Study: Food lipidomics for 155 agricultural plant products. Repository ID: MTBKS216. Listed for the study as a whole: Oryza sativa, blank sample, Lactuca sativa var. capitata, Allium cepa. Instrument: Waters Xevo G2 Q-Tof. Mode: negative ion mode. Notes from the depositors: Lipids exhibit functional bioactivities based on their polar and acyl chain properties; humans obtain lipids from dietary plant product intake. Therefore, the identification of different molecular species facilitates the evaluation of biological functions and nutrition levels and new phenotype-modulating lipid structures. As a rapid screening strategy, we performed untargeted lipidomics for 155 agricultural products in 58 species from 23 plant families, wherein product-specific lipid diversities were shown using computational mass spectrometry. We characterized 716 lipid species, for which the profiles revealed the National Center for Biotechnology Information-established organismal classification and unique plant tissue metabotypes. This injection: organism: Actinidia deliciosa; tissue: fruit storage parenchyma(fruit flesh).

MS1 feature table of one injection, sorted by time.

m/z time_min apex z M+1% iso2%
137.009 6.74 2.5e2 - - -
144.875 6.75 1.6e2 - - -
200.857 6.75 1.4e2 - - -
116.931 6.75 3.1e2 - - -
106.041 6.75 2.5e2 - - -
1445.967 6.76 3.3e2 - - -
219.850 6.76 2.9e2 - - -
134.894 6.76 1.7e2 - - -
197.809 6.77 3.4e2 - - -
195.810 6.77 3.1e2 - - -
697.485 6.77 3.1e2 - - -
162.889 6.77 1.3e2 - - -
693.440 6.78 3.5e2 - - -
698.476 6.78 3.3e2 - - -
101.934 6.78 2.9e2 - - -
320.723 6.78 1.9e2 - - -
324.719 6.78 1.2e2 - - -
133.013 6.78 5.1e2 - - -
671.459 6.78 4.3e2 - - -
111.008 6.79 5.2e2 - - -
1118.760 6.79 1.6e2 - - -
148.051 6.80 2.1e2 - - -
121.039 6.80 1.6e2 - - -
320.713 6.80 3.3e2 - - -
299.201 6.81 3.7e2 - - -
669.453 6.81 3.4e2 - - -
697.491 6.81 2.6e2 - - -
1446.948 6.81 2.4e2 - - -
672.484 6.81 1.8e2 - - -
144.924 6.82 1.4e2 - - -
672.471 6.82 3.7e2 - - -
697.482 6.83 3.0e2 - - -
129.018 6.83 1.5e2 - - -
106.040 6.83 3.8e2 - - -
322.717 6.83 3.5e2 - - -
691.445 6.83 1.3e2 - - -
195.806 6.85 3.7e2 - - -
857.679 6.85 1.4e2 - - -
111.010 6.85 3.3e2 - - -
134.893 6.86 2.0e2 - - -
1445.946 6.86 1.6e2 - - -
107.022 6.86 4.5e2 - - -
133.012 6.86 2.5e2 - - -
1037.863 6.86 1.8e2 - - -
102.933 6.86 1.4e2 - - -
693.468 6.87 2.1e2 - - -
146.966 6.87 1.8e2 - - -
324.714 6.88 3.2e2 - - -
142.883 6.88 2.7e2 - - -
144.882 6.88 2.3e2 - - -
219.842 6.88 3.2e2 - - -
101.934 6.88 2.9e2 - - -
197.801 6.89 2.1e2 - - -
139.006 6.89 1.7e2 - - -
160.842 6.89 1.1e2 - - -
134.036 6.90 3.7e2 - - -
299.200 6.90 4.2e2 - - -
159.975 6.90 3.1e2 - - -
698.489 6.90 1.5e2 - - -
669.451 6.91 2.2e2 - - -
146.878 6.91 9.8e1 - - -
318.720 6.91 3.1e2 - - -
195.810 6.91 1.3e2 - - -
144.879 6.92 3.8e2 - - -
693.450 6.92 2.7e2 1 39 -
219.850 6.92 2.0e2 - - -
106.043 6.93 2.1e2 - - -
120.055 6.93 9.3e1 - - -
112.998 6.94 2.0e2 - - -
121.042 6.94 1.5e2 - - -
182.835 6.95 1.8e2 - - -
187.942 6.95 1.4e2 - - -
130.042 6.95 1.4e2 - - -
221.837 6.95 4.4e2 - - -
697.479 6.95 3.9e2 - - -
146.966 6.95 3.0e2 - - -
197.808 6.95 2.9e2 - - -
695.463 6.96 4.8e2 - - -
116.929 6.96 1.7e2 - - -
672.483 6.96 1.5e2 - - -
583.512 6.96 2.6e2 - - -
297.977 6.96 1.6e2 - - -
669.455 6.97 3.0e2 - - -
106.039 6.97 2.5e2 - - -
261.892 6.97 1.2e2 - - -
671.474 6.98 5.2e2 - - -
699.503 6.98 2.6e2 - - -
324.719 6.98 1.5e2 - - -
324.713 6.98 2.2e2 - - -
221.846 6.98 2.1e2 - - -
119.026 6.98 1.5e2 - - -
115.003 6.98 1.2e2 - - -
133.011 6.99 4.2e2 - - -
144.883 6.99 3.6e2 - - -
1447.963 6.99 3.4e2 1 99 -
696.477 6.99 2.2e2 - - -
159.980 6.99 2.1e2 - - -
693.451 7.00 2.9e2 - - -
134.032 7.00 1.3e2 - - -
107.025 7.00 1.5e2 - - -
300.201 7.01 1.9e2 - - -
175.062 7.01 1.2e2 - - -
101.936 7.01 2.5e2 - - -
322.717 7.02 3.8e2 - - -
219.849 7.02 2.3e2 - - -
134.895 7.02 1.9e2 - - -
133.015 7.03 3.4e2 - - -
693.462 7.03 2.7e2 - - -
1447.956 7.04 3.7e2 - - -
102.932 7.04 9.8e1 - - -
200.859 7.04 3.3e2 - - -
187.941 7.04 1.8e2 - - -
195.813 7.04 1.7e2 - - -
669.447 7.05 2.9e2 - - -
182.835 7.05 2.7e2 - - -
670.470 7.05 1.3e2 - - -
101.935 7.06 4.7e2 - - -
197.809 7.07 4.3e2 - - -
199.808 7.07 1.1e2 - - -
672.460 7.07 4.4e2 - - -
123.057 7.07 2.4e2 - - -
115.002 7.07 2.1e2 - - -
134.891 7.07 1.6e2 - - -
118.041 7.07 9.8e1 - - -
144.877 7.08 2.1e2 - - -
148.053 7.08 1.1e2 - - -
299.198 7.09 4.7e2 - - -
915.733 7.09 4.2e2 1 52 -
183.952 7.10 1.4e2 - - -
159.978 7.10 3.5e2 - - -
191.053 7.10 1.4e2 - - -
116.931 7.10 1.0e2 - - -
187.935 7.11 1.5e2 - - -
794.624 7.11 2.5e2 - - -
187.950 7.12 1.3e2 - - -
106.041 7.12 1.3e2 - - -
167.877 7.12 1.2e2 - - -
673.481 7.12 2.6e2 - - -
134.035 7.12 1.8e2 - - -
670.442 7.12 2.1e2 - - -
148.049 7.12 1.8e2 - - -
692.438 7.12 1.5e2 - - -
697.479 7.13 2.7e2 - - -
672.463 7.13 2.3e2 - - -
219.844 7.13 2.2e2 - - -
916.726 7.13 2.2e2 - - -
164.049 7.13 1.8e2 - - -
221.845 7.13 2.4e2 - - -
129.019 7.13 1.3e2 - - -
279.919 7.13 1.2e2 - - -
908.670 7.14 3.1e2 - - -
142.882 7.14 2.6e2 - - -
121.032 7.14 2.0e2 - - -
696.464 7.14 1.9e2 - - -
221.839 7.15 2.9e2 - - -
197.805 7.15 2.1e2 - - -
157.932 7.15 1.7e2 - - -
144.884 7.15 4.2e2 - - -
195.811 7.15 3.8e2 - - -
293.173 7.15 2.2e2 - - -
115.002 7.15 1.6e2 - - -
909.658 7.15 3.3e2 - - -
173.009 7.16 2.4e2 - - -
116.024 7.16 2.0e2 - - -
700.498 7.16 1.9e2 - - -
123.018 7.16 9.9e1 - - -
219.847 7.16 4.6e2 - - -
130.039 7.16 3.6e2 - - -
142.039 7.16 1.8e2 - - -
115.006 7.17 1.9e2 - - -
174.951 7.17 3.0e2 - - -
181.073 7.17 2.8e2 - - -
697.480 7.18 4.8e2 - - -
107.024 7.18 1.2e2 - - -
147.903 7.18 1.2e2 - - -
102.948 7.18 1.1e2 - - -
114.019 7.18 9.9e1 - - -
673.482 7.19 3.0e2 - - -
145.936 7.19 1.4e2 - - -
162.897 7.19 1.3e2 - - -
907.659 7.19 4.4e2 - - -
192.022 7.19 3.0e2 - - -
694.452 7.19 1.4e2 - - -
130.041 7.19 1.1e2 - - -
919.691 7.19 4.0e2 - - -
197.810 7.19 2.3e2 - - -
195.817 7.19 2.3e2 - - -
121.042 7.19 1.3e2 - - -
101.938 7.19 1.2e2 - - -
124.053 7.20 3.7e2 - - -
187.945 7.20 2.6e2 - - -
135.020 7.20 2.2e2 - - -
112.010 7.20 1.8e2 - - -
120.059 7.20 1.2e2 - - -
136.050 7.20 2.0e2 - - -
122.035 7.20 1.3e2 - - -
142.046 7.21 1.5e2 - - -
159.983 7.21 1.2e2 - - -
148.053 7.21 2.5e2 - - -
128.035 7.21 1.9e2 - - -
